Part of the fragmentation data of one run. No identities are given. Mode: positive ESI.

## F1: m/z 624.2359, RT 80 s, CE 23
87.0627 65
113.9703 62
124.9913 60
170.8657 56
170.9556 57
184.2275 59
228.9713 100
286.9614 62
341.9364 60
481.2939 57
507.5649 57
591.8741 58

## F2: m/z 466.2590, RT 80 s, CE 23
133.1208 50
150.1450 62
179.0001 59
205.8899 47
228.9679 100
312.6865 48
437.0549 52
442.4520 62

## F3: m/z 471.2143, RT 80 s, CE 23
60.9605 13
78.8743 14
152.1912 15
162.0173 13
202.0659 27
405.1906 15
471.2149 100

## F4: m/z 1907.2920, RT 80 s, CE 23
171.5581 77
431.5124 91
462.4219 90
744.1099 88
1295.3848 88
1408.4941 100
1896.5216 99

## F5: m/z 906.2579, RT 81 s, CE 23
107.9670 25
202.0889 49
230.2863 30
299.0629 41
301.9945 28
341.0186 26
345.3519 30
355.0709 72
359.0274 41
429.0897 100
768.6456 32

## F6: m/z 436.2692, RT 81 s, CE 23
88.9782 100
169.8489 73
240.8132 68
384.4378 80

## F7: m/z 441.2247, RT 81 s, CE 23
56.9489 3
149.8858 4
202.0890 7
228.9650 6
385.0830 3
441.2245 100

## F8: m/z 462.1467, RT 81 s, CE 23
50.9564 74
52.7071 74
60.2065 74
68.4008 82
74.1144 92
91.2667 73
141.3111 87
152.4961 96
194.0192 84
228.9663 100

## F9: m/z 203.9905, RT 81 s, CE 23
61.0711 15
66.0511 16
67.1005 15
74.0592 17
76.0749 16
203.9905 100

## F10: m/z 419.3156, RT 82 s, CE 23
75.9367 53
88.9782 61
159.9484 53
202.0657 100
260.9035 54
350.1309 56
363.1728 98

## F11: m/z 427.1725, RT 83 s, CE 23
188.0132 25
192.1876 24
228.9608 40
315.1256 28
326.9523 25
427.1729 100

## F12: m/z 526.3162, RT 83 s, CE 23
107.1092 100
143.8751 93
203.0708 87
299.7133 86

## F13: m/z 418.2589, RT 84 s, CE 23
66.0306 98
101.0237 90
247.9843 88
350.3944 100
400.1531 90

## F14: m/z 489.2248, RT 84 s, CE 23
54.0424 5
60.9959 4
80.9479 5
89.9264 4
227.8654 5
228.9630 6
236.8244 5
254.8234 6
256.8210 10
313.3073 5
400.9863 6
489.2246 100

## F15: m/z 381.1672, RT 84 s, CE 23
52.0378 5
76.9928 6
102.9821 5
110.0800 5
131.1637 5
158.8633 6
202.0891 10
228.9658 11
236.0223 7
376.7530 6
378.7876 5
381.1673 100

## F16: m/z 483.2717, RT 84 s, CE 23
149.0918 58
169.8391 50
189.0356 59
213.1793 63
282.0355 56
297.9306 63
308.7634 100
327.8365 64
349.3695 62
384.9167 53
397.0418 51
418.9303 70

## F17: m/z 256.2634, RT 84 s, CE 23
80.9479 1
256.2632 100

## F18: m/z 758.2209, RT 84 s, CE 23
149.0449 24
167.0556 10
221.0847 14
225.0433 11
228.9643 11
239.0949 29
281.0505 51
295.1045 10
299.0614 100
341.0182 14
355.0694 56
359.0282 40
415.0366 54
422.1216 6
429.0887 57
503.1074 66
504.1074 6
720.4556 6
758.2156 7

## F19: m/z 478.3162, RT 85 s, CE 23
64.0037 85
103.0164 80
162.2056 76
202.8384 81
228.9718 82
367.7077 100

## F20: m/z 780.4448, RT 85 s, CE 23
196.8645 11
198.8625 6
228.9628 6
254.8237 22
256.8205 22
312.7824 13
314.7790 21
370.7406 16
372.7381 39
374.7353 13
428.7003 31
430.6965 100
432.6936 51
486.6600 14
488.6553 76
490.6519 58
544.6184 10
546.6140 57
548.6108 59
604.5712 20
606.5695 31
664.5257 9

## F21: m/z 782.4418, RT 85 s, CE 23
196.8654 8
198.8617 11
254.8234 15
256.8205 33
258.8180 10
312.7830 7
314.7793 22
316.7766 13
370.7392 11
372.7380 29
374.7348 29
428.6992 16
430.6963 83
432.6933 100
434.6903 26
488.6553 42
490.6522 74
546.6135 28
548.6104 77
550.6075 43
606.5687 27
608.5654 24

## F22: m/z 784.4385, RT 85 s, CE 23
198.8627 9
228.9671 8
256.8208 22
258.8177 21
314.7794 18
316.7761 18
372.7383 17
374.7349 34
376.7319 14
430.6964 43
432.6934 100
434.6907 65
436.6864 12
488.6564 16
490.6520 58
548.6108 47
550.6080 72
552.6045 27
606.5691 14
608.5661 34
610.5641 19
666.5260 11

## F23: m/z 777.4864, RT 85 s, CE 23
138.0312 28
159.8498 28
228.9665 48
254.8248 50
370.7387 30
374.9972 25
399.7254 25
428.7003 63
430.6973 100
486.6592 56
488.6582 68
506.9013 25
519.1308 27
544.6180 38
546.6124 87
687.0305 25

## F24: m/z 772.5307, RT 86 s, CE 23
105.8822 46
125.0088 50
168.1312 43
189.2061 48
198.8236 45
202.0890 87
228.9717 100
334.1151 49
413.9853 55
421.6694 48
518.3361 53

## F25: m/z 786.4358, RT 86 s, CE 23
82.9450 8
198.8623 11
256.8204 28
258.8178 25
314.7799 12
316.7755 23
318.7733 10
372.7394 8
374.7347 31
376.7312 28
430.6953 20
432.6933 87
434.6899 100
436.6878 43
490.6523 35
548.6092 18
550.6075 70
552.6041 73
554.6005 15
608.5642 20
610.5637 37
612.5602 14

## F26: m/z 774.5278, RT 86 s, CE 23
91.9214 37
145.1561 35
235.0237 37
366.7228 38
372.9744 36
424.6799 100
541.9706 44
579.6638 38
612.9092 36
620.5120 35
679.6660 46
724.2717 42

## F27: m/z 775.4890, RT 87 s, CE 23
107.0057 30
149.9140 27
199.1465 31
228.9664 100
290.3409 29
313.9174 29
315.2286 33
376.8315 31
398.2509 29
537.0322 32
544.6169 40
593.1736 29
628.2193 27
635.8587 30
685.7554 29
769.6678 32

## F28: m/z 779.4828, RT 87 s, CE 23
198.8627 12
202.0658 19
202.0891 20
228.9653 42
236.9214 12
254.8247 27
256.8215 16
263.8784 11
312.7816 15
333.1230 14
372.7389 19
428.7005 15
430.6969 100
432.6941 50
486.6578 14
488.6553 55
490.6514 31
493.6917 12
546.6139 68
548.6107 55
604.5727 26
606.5685 16

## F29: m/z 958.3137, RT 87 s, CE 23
256.8216 21
372.7384 17
430.6969 30
432.6932 33
434.6911 15
488.6559 21
490.6512 39
546.6139 34
548.6102 77
550.6071 69
552.6053 13
604.5724 16
606.5679 46
608.5656 50
610.5629 16
664.5267 73
666.5235 100
668.5214 33
724.4830 23
726.4786 12
782.4373 35
784.4382 35

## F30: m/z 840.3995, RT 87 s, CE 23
138.9067 27
196.8654 27
202.0889 23
228.9611 29
228.9734 20
254.8244 32
256.8217 27
258.8181 20
314.7801 17
430.6979 39
432.6915 20
488.6561 34
490.6512 46
546.6127 24
548.6092 90
550.6089 23
606.5689 36
664.5313 21
778.4467 24
780.4462 66
782.4387 100
784.4377 60

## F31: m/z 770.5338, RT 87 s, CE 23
192.0933 77
197.8409 84
283.9565 77
364.4153 100

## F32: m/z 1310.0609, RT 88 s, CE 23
228.9731 3
666.5232 6
778.4458 6
780.4436 38
782.4403 84
784.4373 100
786.4339 48
788.4284 8
956.3196 7
958.3147 15
960.3122 16
962.3065 5
1018.2712 4

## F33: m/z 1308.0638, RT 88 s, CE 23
664.5300 4
666.5248 4
778.4460 18
780.4437 63
782.4406 100
784.4376 63
786.4355 15
956.3163 10
958.3137 15
960.3105 6
1016.2771 4

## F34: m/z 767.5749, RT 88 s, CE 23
162.9458 40
202.0889 71
228.9597 100
281.0988 49
371.9123 42
445.7291 43
516.6288 45

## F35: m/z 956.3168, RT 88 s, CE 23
254.8243 14
256.8217 16
372.7386 10
428.7001 12
430.6959 35
432.6935 35
488.6553 38
490.6513 43
544.6175 11
546.6141 74
548.6108 77
550.6075 43
604.5737 28
606.5696 65
608.5680 31
662.5319 43
664.5270 100
666.5232 58
722.4855 21
724.4858 19
780.4453 39
782.4407 43

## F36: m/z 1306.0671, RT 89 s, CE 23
228.9711 4
662.5308 3
664.5302 6
666.5248 4
776.4457 6
778.4457 35
780.4432 100
782.4404 94
784.4373 31
786.4343 6
954.3226 7
956.3155 15
958.3110 10
1014.2727 4
1016.2716 4

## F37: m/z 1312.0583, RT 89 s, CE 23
228.9648 6
664.5277 3
666.5258 5
668.5229 4
778.4462 3
780.4448 19
782.4404 61
784.4376 100
786.4343 77
788.4309 27
790.4286 4
958.3107 8
960.3111 13
962.3068 11
964.3029 3
1018.2720 5
1020.2706 4

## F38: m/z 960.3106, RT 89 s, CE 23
202.0890 13
256.8205 17
430.6967 22
432.6923 34
434.6904 33
490.6531 32
546.6131 18
548.6096 71
550.6075 86
552.6049 37
606.5693 21
608.5640 60
610.5648 48
664.5260 24
666.5236 89
668.5208 100
670.5187 22
724.4843 21
726.4791 24
782.4429 15
784.4383 46
786.4365 26

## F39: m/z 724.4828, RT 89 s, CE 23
80.9479 14
196.8653 10
198.8627 11
228.9701 13
254.8233 46
256.8206 100
258.8181 45
267.1960 8
314.7791 13
316.7769 17
370.7410 12
372.7380 61
374.7348 61
376.7320 12
428.6995 10
430.6958 37
432.6927 53
434.6916 23
488.6550 13
490.6517 40
492.6503 16
548.6110 9

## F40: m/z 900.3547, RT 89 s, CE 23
196.8652 24
228.9692 48
256.8207 37
258.8184 23
430.6970 55
432.6947 75
488.6574 41
490.6526 53
492.6507 46
546.6154 31
548.6122 91
550.6083 100
552.6063 33
606.5709 44
608.5661 70
610.5630 24
664.5280 33
666.5225 36
780.4456 30
782.4428 46
784.4373 57
786.4276 29

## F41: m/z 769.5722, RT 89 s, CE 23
82.0542 28
83.9028 27
183.1923 27
228.9604 100
228.9757 54
311.8414 31
426.1856 31
589.6688 28
624.7527 30
701.8391 26

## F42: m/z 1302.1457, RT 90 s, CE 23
228.9564 5
228.9701 10
289.1942 3
403.3242 3
603.2286 3
776.4484 7
778.4452 49
780.4437 97
782.4410 100
784.4369 49
784.5191 5
786.4346 17
788.4338 5
838.2190 3
954.3243 10
956.3134 17
958.3128 18
960.3137 9
1016.2689 5

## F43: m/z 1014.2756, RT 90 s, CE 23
196.8651 10
430.6957 34
432.6942 20
488.6558 22
490.6531 22
544.6180 11
546.6136 65
548.6102 76
550.6077 19
604.5715 36
606.5690 54
608.5660 23
660.5322 10
662.5292 49
664.5264 100
666.5240 55
720.4829 10
722.4857 25
724.4827 17
778.4468 22
780.4445 55
782.4420 55

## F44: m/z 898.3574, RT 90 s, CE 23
138.9066 17
196.8662 17
202.0890 22
228.9653 18
256.8215 24
314.7796 17
428.6999 21
430.6981 45
432.6950 19
488.6557 32
490.6532 41
546.6136 48
548.6119 100
550.6066 28
604.5740 23
606.5706 42
608.5630 17
664.5255 26
666.5280 24
780.4437 34
782.4404 29
784.4425 17

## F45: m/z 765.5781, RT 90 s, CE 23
86.0469 32
228.9566 69
228.9708 100
350.3623 40
400.3487 37
445.0464 35

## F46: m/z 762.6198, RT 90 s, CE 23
89.0057 56
202.0658 100
208.7631 58
416.3114 65
505.1104 58

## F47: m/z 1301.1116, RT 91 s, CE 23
193.8036 3
228.9603 8
228.9732 6
259.7310 3
662.5308 4
664.5277 4
776.4519 17
778.4465 60
780.4433 100
780.5347 7
782.4407 69
784.4389 34
786.4359 17
788.4327 6
952.3317 4
954.3205 13
956.3172 18
958.3141 8
1014.2809 5
1091.2577 4

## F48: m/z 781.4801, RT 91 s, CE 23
82.9450 23
92.0923 14
198.8623 15
228.9684 43
254.8240 23
256.8217 36
314.7805 24
316.7763 18
334.2789 15
372.7379 40
374.7337 23
430.6960 100
432.6926 91
434.6901 23
488.6566 30
490.6528 81
546.6133 39
548.6086 81
550.6089 49
606.5691 33
608.5660 22
778.4464 18

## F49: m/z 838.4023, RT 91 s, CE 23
116.8643 30
138.9064 44
144.1776 28
196.1209 30
196.8652 32
202.0658 55
228.9582 36
228.9706 41
254.8237 55
256.8226 53
430.6974 56
432.6938 31
488.6557 70
544.6141 27
546.6151 97
548.6115 76
606.5696 57
662.5295 29
778.4433 38
780.4453 100
782.4426 61
784.4388 37

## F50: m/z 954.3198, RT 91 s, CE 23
138.9066 10
254.8233 16
256.8203 20
428.6996 25
430.6984 41
432.6945 20
486.6591 22
488.6563 57
490.6523 18
544.6193 38
546.6155 79
548.6102 65
604.5720 64
606.5703 47
652.5370 10
660.5333 16
662.5317 100
664.5267 94
720.4907 21
722.4822 37
778.4456 32
780.4435 46

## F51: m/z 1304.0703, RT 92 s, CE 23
662.5306 4
664.5290 4
776.4489 14
778.4464 67
780.4437 100
782.4408 49
784.4395 12
786.4320 10
788.4310 6
952.3229 5
954.3196 13
956.3179 12
960.3122 4
1014.2742 5

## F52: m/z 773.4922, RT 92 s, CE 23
92.9483 22
167.9113 28
202.0891 52
228.9609 100
245.1229 26
457.1829 28
615.4395 27

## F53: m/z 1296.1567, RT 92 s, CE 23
202.0890 13
228.9718 25
560.2097 7
610.5389 7
709.0721 6
776.4486 11
778.4460 55
780.4440 100
782.4401 99
784.4383 55
786.4368 16
788.4349 11
790.4341 7
854.8120 6
954.3191 18
956.3146 34
958.3156 15
962.3089 13
1014.2747 14

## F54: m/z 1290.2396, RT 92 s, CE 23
146.8456 10
269.3219 10
329.2531 9
574.6998 12
587.4143 11
629.5061 10
776.4516 23
778.4473 44
780.4470 55
782.4415 100
784.4373 95
786.4374 31
956.3134 32
958.3110 56
960.3123 72
962.3049 23
1076.2274 14

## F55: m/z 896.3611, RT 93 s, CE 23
115.8419 27
127.9697 23
190.2162 22
200.0115 25
228.9643 52
254.8245 56
256.8214 33
285.9785 24
426.2343 25
428.7006 28
430.6978 64
488.6561 82
490.6551 31
546.6142 100
548.6125 67
604.5724 52
606.5703 49
662.5305 49
664.5294 40
772.3574 24
778.4405 33

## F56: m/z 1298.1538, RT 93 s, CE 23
172.8046 6
228.9659 27
285.8881 5
293.3587 5
409.2570 5
488.2216 5
627.5682 5
629.5721 5
776.4532 15
778.4486 27
780.4434 78
782.4404 100
784.4374 66
786.4348 25
788.4335 8
954.3232 10
956.3116 22
958.3225 23
1014.2836 5
1016.2709 10
1097.7374 6
1275.6841 6

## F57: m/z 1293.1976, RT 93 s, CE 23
228.9640 7
230.7691 5
244.8268 5
245.9878 5
300.0932 5
531.5980 5
664.5314 7
776.4523 7
778.4441 24
780.4434 76
782.4406 100
784.4368 48
786.4372 15
806.7216 5
954.3223 10
956.3192 18
958.3151 14
960.3096 13
1016.2710 12
1018.2725 10
1228.3357 7
1246.5995 6

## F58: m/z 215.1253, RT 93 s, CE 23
201.0240 1
215.1252 100

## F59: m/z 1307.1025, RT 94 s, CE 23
403.2107 3
646.3574 3
664.5304 5
666.5252 4
695.6052 3
778.4483 19
780.4421 51
782.4405 100
784.4375 76
786.4349 38
788.4354 14
796.4207 4
956.3159 10
958.3113 17
960.3095 13
962.3132 5
1018.2721 6

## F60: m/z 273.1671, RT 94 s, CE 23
260.9906 1
273.1670 100

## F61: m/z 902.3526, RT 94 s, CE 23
228.9664 50
280.0583 23
362.8255 23
430.6969 29
432.6943 65
434.6901 60
448.0267 23
490.6519 35
548.6108 50
550.6084 100
574.0257 26
608.5679 36
610.5636 30
612.4156 27
615.8324 23
624.7266 24
668.5164 43
771.4413 25
784.4279 28

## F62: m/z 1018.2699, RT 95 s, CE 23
254.8243 11
430.6963 22
432.6932 31
488.6543 11
490.6506 19
546.6126 12
548.6094 52
550.6079 48
552.6058 37
606.5685 17
608.5662 34
610.5649 19
664.5275 35
666.5245 100
668.5190 54
670.5162 12
724.4828 23
726.4819 18
782.4406 23
784.4376 57
786.4302 17
1014.3992 13

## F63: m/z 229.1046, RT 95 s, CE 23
111.0552 1
157.0835 1
214.9851 1
215.0398 1
217.0372 1
229.1046 100

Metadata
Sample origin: Homo sapiens
MS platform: Thermo Orbitrap Exploris 240
This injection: treatment: mock infection; strain: HFF-hTERT fibroblasts; time: 24 hours post infection; material: cultured fibroblast cells; sample source: Primary human fibroblast cells (HFF); infection status: Uninfected
Dataset: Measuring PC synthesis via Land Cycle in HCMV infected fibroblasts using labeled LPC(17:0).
